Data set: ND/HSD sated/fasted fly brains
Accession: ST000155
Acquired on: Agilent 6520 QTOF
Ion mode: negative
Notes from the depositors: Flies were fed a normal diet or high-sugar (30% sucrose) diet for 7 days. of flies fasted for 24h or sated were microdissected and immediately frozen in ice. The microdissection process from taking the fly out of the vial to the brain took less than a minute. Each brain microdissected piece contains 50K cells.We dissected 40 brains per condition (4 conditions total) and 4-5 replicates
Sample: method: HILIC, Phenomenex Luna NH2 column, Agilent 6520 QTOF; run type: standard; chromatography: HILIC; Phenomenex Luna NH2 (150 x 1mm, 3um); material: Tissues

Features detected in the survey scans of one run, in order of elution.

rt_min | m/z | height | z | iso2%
22.28 | 514.858 | 9.0e2 | 1 | -
22.28 | 511.007 | 8.8e2 | - | -
22.28 | 236.909 | 5.6e2 | - | -
22.30 | 454.891 | 1.8e3 | - | -
22.30 | 358.902 | 1.5e3 | - | -
22.30 | 348.925 | 1.3e3 | - | -
22.30 | 138.979 | 9.1e2 | - | -
22.30 | 427.908 | 6.9e2 | - | -
22.32 | 150.940 | 9.5e2 | - | -
22.32 | 505.878 | 6.8e2 | - | -
22.32 | 348.863 | 6.2e2 | - | -
22.32 | 455.888 | 6.1e2 | - | -
22.33 | 204.931 | 1.2e3 | - | -
22.33 | 168.976 | 7.7e2 | - | -
22.33 | 245.094 | 7.4e2 | - | -
22.33 | 472.900 | 7.1e2 | - | -
22.33 | 383.892 | 5.5e2 | - | -
22.35 | 149.968 | 1.6e3 | - | -
22.35 | 188.955 | 8.6e2 | - | -
22.35 | 158.936 | 6.7e2 | - | -
22.35 | 235.917 | 6.6e2 | - | -
22.37 | 372.870 | 7.4e2 | - | -
22.37 | 329.032 | 6.1e2 | - | -
22.38 | 460.873 | 1.0e3 | - | -
22.38 | 330.909 | 9.7e2 | - | -
22.38 | 534.804 | 7.6e2 | - | -
22.40 | 117.020 | 8.9e2 | - | -
22.42 | 418.917 | 1.7e3 | 1 | -
22.42 | 372.970 | 8.5e2 | - | -
22.42 | 259.922 | 6.8e2 | - | -
22.43 | 556.860 | 1.1e3 | 1 | 35
22.43 | 634.838 | 5.5e2 | - | -
22.45 | 173.074 | 1.2e3 | - | -
22.45 | 283.267 | 6.4e2 | - | -
22.45 | 252.925 | 6.0e2 | - | -
22.45 | 538.845 | 5.7e2 | - | -
22.47 | 171.135 | 5.8e2 | - | -
22.48 | 550.766 | 1.1e3 | - | -
22.48 | 192.066 | 7.3e2 | - | -
22.48 | 287.913 | 6.7e2 | - | -
22.48 | 94.981 | 5.7e2 | - | -
22.50 | 186.975 | 1.3e3 | - | -
22.50 | 121.131 | 1.1e3 | - | -
22.50 | 138.935 | 1.1e3 | - | -
22.50 | 150.939 | 9.4e2 | - | -
22.53 | 338.898 | 1.6e3 | - | -
22.53 | 165.136 | 1.1e3 | - | -
22.53 | 312.978 | 9.0e2 | - | -
22.53 | 550.772 | 8.6e2 | 1 | -
22.53 | 366.889 | 7.6e2 | - | -
22.53 | 983.996 | 6.8e2 | - | -
22.53 | 494.944 | 6.2e2 | - | -
22.53 | 275.880 | 5.4e2 | - | -
22.55 | 194.936 | 1.2e3 | - | -
22.55 | 416.957 | 6.4e2 | - | -
22.55 | 628.744 | 6.1e2 | - | -
22.57 | 364.891 | 1.3e3 | - | -
22.57 | 442.865 | 7.6e2 | - | -
22.58 | 143.108 | 6.2e2 | - | -
22.60 | 295.887 | 5.8e2 | - | -
22.62 | 431.836 | 9.3e2 | - | -
22.62 | 129.021 | 8.2e2 | - | -
22.62 | 287.909 | 6.5e2 | - | -
22.62 | 533.812 | 5.6e2 | - | -
22.63 | 612.785 | 6.4e2 | - | -
22.63 | 233.061 | 5.4e2 | - | -
22.65 | 229.012 | 1.0e3 | - | -
22.65 | 552.816 | 9.0e2 | - | -
22.65 | 155.060 | 8.5e2 | - | -
22.65 | 212.914 | 8.0e2 | - | -
22.65 | 553.815 | 5.8e2 | - | -
22.67 | 478.882 | 1.2e3 | - | -
22.67 | 285.099 | 7.1e2 | - | -
22.68 | 414.869 | 1.5e3 | - | -
22.68 | 235.922 | 5.7e2 | - | -
22.70 | 556.861 | 7.6e2 | - | -
22.70 | 594.775 | 7.4e2 | - | -
22.70 | 174.056 | 5.7e2 | - | -
22.72 | 536.807 | 1.1e3 | 1 | -
22.72 | 556.856 | 6.4e2 | - | -
22.72 | 330.849 | 5.7e2 | - | -
22.72 | 275.884 | 5.5e2 | - | -
22.73 | 148.965 | 1.3e3 | - | -
22.73 | 255.233 | 8.5e2 | - | -
22.73 | 186.978 | 8.2e2 | - | -
22.73 | 318.886 | 8.2e2 | - | -
22.75 | 496.895 | 1.2e3 | - | -
22.75 | 272.880 | 1.0e3 | - | -
22.75 | 324.931 | 6.8e2 | - | -
22.77 | 194.906 | 1.7e3 | - | -
22.77 | 390.867 | 1.3e3 | - | -
22.77 | 253.019 | 8.9e2 | - | -
22.77 | 502.931 | 7.8e2 | - | -
22.78 | 366.939 | 1.2e3 | - | -
22.78 | 255.235 | 1.2e3 | - | -
22.78 | 312.983 | 1.1e3 | - | -
22.78 | 309.504 | 8.5e2 | - | -
22.78 | 374.857 | 6.3e2 | - | -
22.78 | 348.919 | 5.4e2 | - | -
22.80 | 558.063 | 1.6e3 | - | -
22.80 | 578.816 | 1.2e3 | - | -
22.80 | 384.967 | 1.1e3 | - | -
22.80 | 323.931 | 1.0e3 | - | -
22.80 | 304.921 | 9.8e2 | - | -
22.80 | 272.884 | 8.7e2 | - | -
22.80 | 408.880 | 7.3e2 | - | -
22.80 | 371.973 | 6.1e2 | - | -
22.80 | 318.892 | 6.0e2 | - | -
22.80 | 500.842 | 5.7e2 | - | -
22.81 | 236.912 | 7.6e2 | - | -
22.81 | 378.993 | 7.0e2 | - | -
22.81 | 345.008 | 6.7e2 | - | -
22.81 | 360.985 | 6.7e2 | - | -
22.81 | 152.932 | 6.6e2 | - | -
22.83 | 252.924 | 1.5e3 | - | -
22.83 | 330.904 | 1.2e3 | - | -
22.83 | 564.965 | 1.2e3 | - | -
22.83 | 738.932 | 1.1e3 | - | -
22.83 | 444.915 | 1.0e3 | - | -
22.83 | 603.953 | 8.0e2 | - | -
22.83 | 347.058 | 7.5e2 | - | -
22.83 | 424.025 | 6.3e2 | - | -
22.85 | 328.045 | 1.0e3 | - | -
22.85 | 621.966 | 9.1e2 | - | -
22.85 | 584.977 | 7.8e2 | - | -
22.85 | 745.919 | 7.1e2 | - | -
22.85 | 227.944 | 6.7e2 | - | -
22.85 | 542.955 | 6.7e2 | - | -
22.86 | 661.953 | 1.5e3 | 1 | -
22.86 | 719.920 | 1.2e3 | 1 | -
22.86 | 763.929 | 1.2e3 | - | -
22.86 | 891.006 | 1.1e3 | - | -
22.86 | 435.121 | 1.1e3 | - | -
22.86 | 138.936 | 9.7e2 | - | -
22.86 | 684.951 | 9.3e2 | - | -
22.86 | 192.023 | 9.0e2 | - | -
22.86 | 442.870 | 6.4e2 | - | -
22.86 | 745.907 | 6.0e2 | - | -
22.86 | 501.926 | 5.8e2 | - | -
22.88 | 525.980 | 1.4e3 | - | -
22.88 | 619.934 | 1.1e3 | - | -
22.88 | 815.908 | 1.1e3 | 1 | -
22.88 | 739.931 | 1.1e3 | - | -
22.88 | 543.955 | 7.1e2 | - | -
22.90 | 876.998 | 1.1e3 | - | -
22.90 | 292.086 | 9.1e2 | - | -
22.90 | 606.977 | 6.8e2 | - | -
22.90 | 275.881 | 6.4e2 | - | -
22.90 | 875.029 | 5.8e2 | - | -
22.90 | 517.855 | 5.5e2 | - | -
22.90 | 167.022 | 5.5e2 | - | -
22.92 | 589.961 | 1.5e3 | 1 | -
22.92 | 686.946 | 1.2e3 | - | -
22.92 | 529.995 | 9.8e2 | - | -
22.92 | 797.898 | 6.6e2 | - | -
22.92 | 236.907 | 6.1e2 | - | -
22.92 | 720.911 | 5.9e2 | - | -
22.92 | 295.883 | 5.4e2 | - | -
22.93 | 449.005 | 1.3e3 | - | -
22.93 | 316.973 | 1.3e3 | - | -
22.93 | 134.047 | 9.4e2 | - | -
22.93 | 487.986 | 9.1e2 | - | -
22.93 | 306.989 | 8.9e2 | - | -
22.93 | 983.990 | 8.5e2 | - | -
22.93 | 440.875 | 7.8e2 | - | -
22.93 | 667.939 | 7.5e2 | - | -
22.93 | 409.015 | 6.5e2 | - | -
22.93 | 177.040 | 5.9e2 | - | -
22.95 | 565.960 | 7.9e2 | - | -
22.95 | 313.895 | 7.0e2 | - | -
22.97 | 603.961 | 7.9e2 | - | -
22.98 | 579.817 | 8.8e2 | - | -
23.00 | 157.123 | 1.4e3 | - | -
23.00 | 518.848 | 1.1e3 | - | -
23.00 | 285.048 | 8.9e2 | - | -
23.00 | 336.994 | 8.1e2 | - | -
23.00 | 276.878 | 7.2e2 | - | -
23.00 | 236.913 | 6.9e2 | - | -
23.00 | 656.793 | 6.3e2 | - | -
23.00 | 168.964 | 5.5e2 | - | -
23.02 | 186.976 | 1.2e3 | - | -
23.02 | 173.078 | 1.0e3 | - | -
23.02 | 413.823 | 8.8e2 | - | -
23.02 | 415.877 | 7.3e2 | - | -
23.02 | 260.919 | 6.4e2 | - | -
23.03 | 371.865 | 1.6e3 | - | -
23.03 | 415.869 | 7.2e2 | - | -
23.03 | 259.922 | 7.1e2 | - | -
23.03 | 314.890 | 6.5e2 | - | -
23.03 | 350.853 | 5.7e2 | - | -
23.05 | 214.914 | 1.6e3 | - | -
23.05 | 194.935 | 1.3e3 | - | -
23.05 | 235.917 | 7.5e2 | - | -
23.05 | 248.975 | 6.7e2 | - | -
23.07 | 364.888 | 1.1e3 | - | -
23.07 | 150.939 | 1.0e3 | - | -
23.07 | 208.071 | 7.9e2 | - | -
23.07 | 366.882 | 6.8e2 | - | -
23.07 | 535.057 | 6.7e2 | - | -
23.08 | 956.975 | 1.0e3 | - | -
23.11 | 492.796 | 7.9e2 | - | -
23.11 | 459.025 | 6.3e2 | - | -
23.13 | 807.992 | 5.4e2 | - | -
23.15 | 594.774 | 1.2e3 | 1 | -
23.16 | 431.835 | 1.1e3 | - | -
23.16 | 522.982 | 6.0e2 | - | -
23.18 | 330.901 | 1.6e3 | - | -
23.18 | 96.970 | 1.3e3 | - | -
23.18 | 784.149 | 1.1e3 | 1 | -
23.18 | 168.987 | 9.3e2 | - | -
23.18 | 413.875 | 7.7e2 | - | -
23.18 | 377.951 | 7.0e2 | - | -
23.18 | 638.786 | 6.5e2 | - | -
23.18 | 138.980 | 5.7e2 | - | -
23.20 | 353.858 | 1.4e3 | - | -
23.20 | 413.825 | 1.1e3 | - | -
23.20 | 262.963 | 1.1e3 | - | -
23.20 | 241.013 | 8.7e2 | - | -
23.20 | 415.873 | 7.9e2 | - | -
23.20 | 444.917 | 6.3e2 | - | -
23.20 | 517.856 | 5.7e2 | - | -
23.21 | 596.861 | 1.8e3 | 1 | -
23.21 | 454.924 | 1.6e3 | - | -
23.21 | 259.021 | 1.4e3 | - | -
23.21 | 464.944 | 1.2e3 | - | -
23.21 | 416.869 | 8.0e2 | - | -
23.21 | 289.037 | 5.7e2 | - | -
23.23 | 674.842 | 1.5e3 | 1 | 35
23.23 | 454.919 | 1.5e3 | - | -
23.23 | 578.827 | 1.3e3 | - | -
23.23 | 282.970 | 1.1e3 | - | -
23.23 | 424.950 | 1.0e3 | - | -
23.23 | 324.945 | 9.6e2 | - | -
23.23 | 219.952 | 7.8e2 | - | -
23.23 | 366.938 | 7.7e2 | - | -
23.23 | 292.087 | 7.5e2 | - | -
23.23 | 562.893 | 7.5e2 | - | -
23.23 | 500.870 | 7.3e2 | - | -
23.23 | 228.957 | 7.2e2 | - | -
23.23 | 638.797 | 6.9e2 | - | -
23.25 | 502.928 | 1.4e3 | - | -
23.25 | 537.896 | 1.3e3 | - | -
23.25 | 532.897 | 9.5e2 | - | -
23.25 | 580.903 | 8.3e2 | - | -
23.25 | 304.920 | 8.2e2 | - | -
23.25 | 336.995 | 7.9e2 | - | -
23.25 | 346.051 | 6.7e2 | - | -
23.26 | 691.981 | 1.4e3 | - | -
23.26 | 516.917 | 7.6e2 | - | -
23.26 | 176.937 | 6.8e2 | - | -
23.26 | 554.905 | 6.7e2 | - | -
23.28 | 656.815 | 9.9e2 | 1 | -
23.28 | 272.881 | 9.5e2 | - | -
23.28 | 484.923 | 5.5e2 | - | -
23.30 | 282.967 | 8.9e2 | - | -
23.30 | 207.979 | 7.3e2 | - | -
23.30 | 309.511 | 6.8e2 | - | -
23.31 | 295.889 | 6.9e2 | - | -
23.31 | 620.022 | 6.7e2 | - | -
23.31 | 983.989 | 6.5e2 | - | -
23.31 | 314.898 | 6.3e2 | - | -
23.31 | 520.941 | 6.2e2 | - | -
23.31 | 399.861 | 5.8e2 | - | -
23.33 | 432.828 | 9.7e2 | - | -
23.33 | 458.830 | 8.4e2 | - | -
23.33 | 743.060 | 6.3e2 | - | -
23.38 | 413.875 | 7.5e2 | - | -
23.38 | 595.779 | 5.6e2 | - | -
23.40 | 320.061 | 1.4e3 | - | -
23.41 | 364.887 | 1.1e3 | - | -
23.41 | 309.506 | 8.8e2 | - | -
23.41 | 612.784 | 8.1e2 | 1 | 40
23.41 | 492.800 | 8.0e2 | - | -
23.41 | 287.913 | 6.8e2 | - | -
23.41 | 374.860 | 5.7e2 | - | -
23.46 | 553.816 | 7.2e2 | - | -
23.46 | 208.072 | 6.4e2 | - | -
23.48 | 176.044 | 1.1e3 | - | -
23.50 | 432.834 | 8.7e2 | - | -
23.50 | 197.037 | 8.2e2 | - | -
23.50 | 491.800 | 7.8e2 | - | -
23.51 | 628.746 | 6.4e2 | - | -
23.51 | 174.056 | 5.8e2 | - | -
23.53 | 364.889 | 1.5e3 | - | -
23.53 | 257.925 | 8.6e2 | - | -
23.53 | 255.235 | 6.2e2 | - | -
23.55 | 176.047 | 8.8e2 | - | -
23.56 | 137.936 | 9.1e2 | - | -
23.56 | 285.051 | 6.9e2 | - | -
23.56 | 672.745 | 5.8e2 | - | -
23.56 | 397.537 | 5.7e2 | 2 | -
23.58 | 371.870 | 1.3e3 | - | -
23.58 | 346.056 | 6.9e2 | - | -
23.58 | 402.556 | 6.6e2 | - | -
23.60 | 167.024 | 5.8e2 | - | -
23.61 | 413.826 | 9.2e2 | - | -
23.61 | 366.890 | 6.9e2 | - | -
23.61 | 559.933 | 5.5e2 | - | -
23.63 | 413.870 | 6.2e2 | - | -
23.65 | 373.862 | 5.5e2 | - | -
23.68 | 253.022 | 6.6e2 | - | -
23.70 | 425.558 | 8.6e2 | - | -
23.71 | 594.775 | 1.2e3 | 1 | -
23.71 | 208.071 | 5.9e2 | - | -
23.73 | 652.049 | 8.8e2 | - | -
23.73 | 612.787 | 8.3e2 | - | -
23.73 | 289.031 | 6.3e2 | - | -
23.75 | 194.938 | 1.0e3 | - | -
23.75 | 345.011 | 7.4e2 | - | -
23.75 | 551.808 | 5.5e2 | - | -
23.75 | 672.757 | 5.5e2 | - | -
23.76 | 272.883 | 9.5e2 | - | -
23.76 | 559.937 | 8.2e2 | - | -
23.76 | 477.840 | 6.9e2 | - | -
23.76 | 96.970 | 6.5e2 | - | -
23.76 | 150.938 | 5.5e2 | - | -
23.78 | 344.001 | 1.5e3 | - | -
23.78 | 413.826 | 1.2e3 | - | -
23.78 | 137.939 | 6.8e2 | - | -
23.80 | 314.898 | 7.9e2 | - | -
23.80 | 418.915 | 7.1e2 | - | -
23.80 | 339.892 | 6.4e2 | - | -
23.81 | 371.539 | 1.6e3 | 2 | -
23.81 | 851.128 | 1.4e3 | - | -
23.81 | 194.905 | 1.2e3 | - | -
23.81 | 533.814 | 1.0e3 | - | -
23.83 | 425.064 | 1.5e3 | - | -
23.83 | 552.815 | 1.4e3 | - | -
23.83 | 384.967 | 8.7e2 | - | -
23.83 | 458.830 | 8.3e2 | - | -
23.83 | 968.003 | 7.3e2 | - | -
23.83 | 408.877 | 7.1e2 | - | -
23.83 | 399.862 | 6.6e2 | - | -
23.83 | 500.846 | 6.2e2 | - | -
23.83 | 376.942 | 5.5e2 | - | -
23.85 | 214.912 | 1.1e3 | - | -
23.85 | 579.815 | 8.7e2 | - | -
23.85 | 455.833 | 8.4e2 | - | -
23.85 | 517.855 | 7.6e2 | - | -
23.85 | 318.889 | 7.3e2 | - | -
23.85 | 519.856 | 7.2e2 | - | -
23.85 | 444.914 | 6.3e2 | - | -
23.85 | 354.962 | 5.8e2 | - | -
23.86 | 186.974 | 1.5e3 | - | -
23.86 | 792.104 | 1.2e3 | - | -
23.86 | 372.969 | 1.1e3 | - | -
23.86 | 785.151 | 7.2e2 | - | -
23.86 | 416.870 | 6.9e2 | - | -
23.86 | 259.921 | 6.6e2 | - | -
23.86 | 543.968 | 5.6e2 | - | -
23.88 | 340.942 | 1.2e3 | - | -
23.88 | 458.921 | 1.1e3 | - | -
23.88 | 454.544 | 7.8e2 | - | -
23.88 | 413.873 | 7.6e2 | - | -
23.88 | 210.998 | 7.4e2 | - | -
23.88 | 831.899 | 7.4e2 | - | -
23.88 | 504.512 | 6.9e2 | - | -
23.88 | 285.095 | 6.5e2 | - | -
23.88 | 536.898 | 6.4e2 | - | -
23.88 | 706.991 | 6.3e2 | - | -
23.88 | 304.922 | 5.8e2 | - | -
23.90 | 665.039 | 1.5e3 | - | -
23.90 | 581.962 | 1.5e3 | - | -
23.90 | 354.855 | 1.1e3 | - | -
23.90 | 517.927 | 9.8e2 | - | -
23.90 | 653.934 | 8.8e2 | - | -
23.90 | 294.992 | 7.8e2 | - | -
23.90 | 262.963 | 7.8e2 | - | -
23.90 | 292.088 | 7.7e2 | - | -
23.90 | 304.917 | 6.8e2 | - | -
23.90 | 523.998 | 5.7e2 | - | -
23.90 | 396.542 | 5.6e2 | - | -
23.90 | 580.813 | 5.5e2 | - | -
23.90 | 798.082 | 5.5e2 | - | -
23.91 | 316.973 | 1.1e3 | - | -
23.91 | 379.534 | 1.1e3 | - | -
23.91 | 175.953 | 6.2e2 | - | -
23.93 | 735.912 | 8.7e2 | - | -
23.93 | 440.028 | 7.3e2 | - | -
23.93 | 137.936 | 6.9e2 | - | -
23.93 | 505.008 | 6.7e2 | - | -
23.93 | 831.910 | 5.7e2 | - | -
23.95 | 226.942 | 1.7e3 | - | -
23.95 | 557.948 | 1.5e3 | 1 | -
23.95 | 691.975 | 1.2e3 | - | -
23.95 | 244.952 | 8.0e2 | - | -
23.95 | 399.528 | 5.7e2 | - | -
23.96 | 623.964 | 1.4e3 | 1 | -
23.96 | 657.937 | 1.1e3 | - | -
23.96 | 445.017 | 9.2e2 | - | -
23.96 | 259.021 | 8.6e2 | - | -
23.96 | 762.091 | 5.6e2 | - | -
23.98 | 483.971 | 1.4e3 | - | -
23.98 | 701.944 | 1.3e3 | - | -
23.98 | 623.971 | 1.2e3 | 1 | -
23.98 | 354.859 | 1.1e3 | - | -
23.98 | 758.059 | 1.0e3 | - | -
23.98 | 605.965 | 1.0e3 | - | -
23.98 | 495.519 | 7.9e2 | - | -
23.98 | 545.991 | 7.7e2 | - | -
